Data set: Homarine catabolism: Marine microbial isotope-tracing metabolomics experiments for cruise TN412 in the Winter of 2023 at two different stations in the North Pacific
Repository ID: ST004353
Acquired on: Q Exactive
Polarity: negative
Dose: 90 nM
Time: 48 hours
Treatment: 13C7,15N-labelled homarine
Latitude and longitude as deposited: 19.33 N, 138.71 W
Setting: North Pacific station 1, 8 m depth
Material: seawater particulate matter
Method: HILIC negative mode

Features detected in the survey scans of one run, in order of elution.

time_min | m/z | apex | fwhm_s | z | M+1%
11.52 | 172.976 | 1.1e5 | 32 | - | -
11.52 | 129.091 | 8.6e4 | 18 | - | -
11.52 | 322.919 | 4.4e4 | 7 | - | -
11.52 | 284.268 | 3.7e4 | 8 | - | -
11.52 | 206.952 | 3.6e4 | 9 | - | -
11.52 | 192.972 | 3.4e4 | 9 | - | -
11.52 | 188.954 | 3.2e4 | 9 | - | -
11.52 | 99.044 | 2.5e4 | 13 | - | -
11.54 | 190.974 | 7.4e4 | 10 | - | -
11.54 | 61.004 | 5.6e4 | 8 | - | -
11.54 | 171.138 | 5.3e4 | 140 | - | -
11.54 | 116.959 | 2.8e4 | 11 | - | -
11.55 | 107.024 | 4.6e4 | 11 | - | -
11.55 | 246.930 | 4.3e4 | 13 | - | -
11.55 | 94.992 | 3.7e4 | 11 | - | -
11.55 | 212.876 | 3.4e4 | 19 | - | -
11.57 | 141.966 | 3.4e4 | 8 | - | -
11.57 | 162.959 | 2.6e4 | 13 | - | -
11.59 | 198.956 | 5.4e4 | 36 | - | -
11.60 | 256.947 | 4.6e4 | 11 | - | -
11.60 | 157.011 | 3.9e4 | 12 | - | -
11.60 | 346.872 | 3.8e4 | 14 | - | -
11.60 | 113.023 | 3.4e4 | 11 | - | -
11.60 | 99.019 | 3.1e4 | 16 | - | -
11.60 | 235.122 | 2.2e4 | 7 | - | -
11.62 | 141.001 | 8.6e4 | 14 | - | -
11.62 | 171.006 | 6.2e4 | 11 | - | -
11.62 | 147.029 | 4.2e4 | 24 | - | -
11.62 | 156.939 | 3.5e4 | 15 | - | -
11.62 | 80.011 | 3.5e4 | 9 | - | -
11.63 | 88.039 | 1.5e5 | 10 | - | -
11.63 | 195.051 | 4.0e4 | 9 | - | -
11.63 | 127.039 | 2.7e4 | 15 | - | -
11.63 | 123.891 | 2.2e4 | 13 | - | -
11.65 | 61.017 | 8.3e4 | 25 | - | -
11.65 | 114.935 | 3.7e4 | 11 | - | -
11.65 | 348.870 | 3.0e4 | 5 | - | -
11.65 | 168.050 | 2.7e4 | 11 | - | -
11.66 | 77.968 | 7.7e4 | 12 | - | -
11.66 | 318.096 | 5.1e4 | 9 | - | -
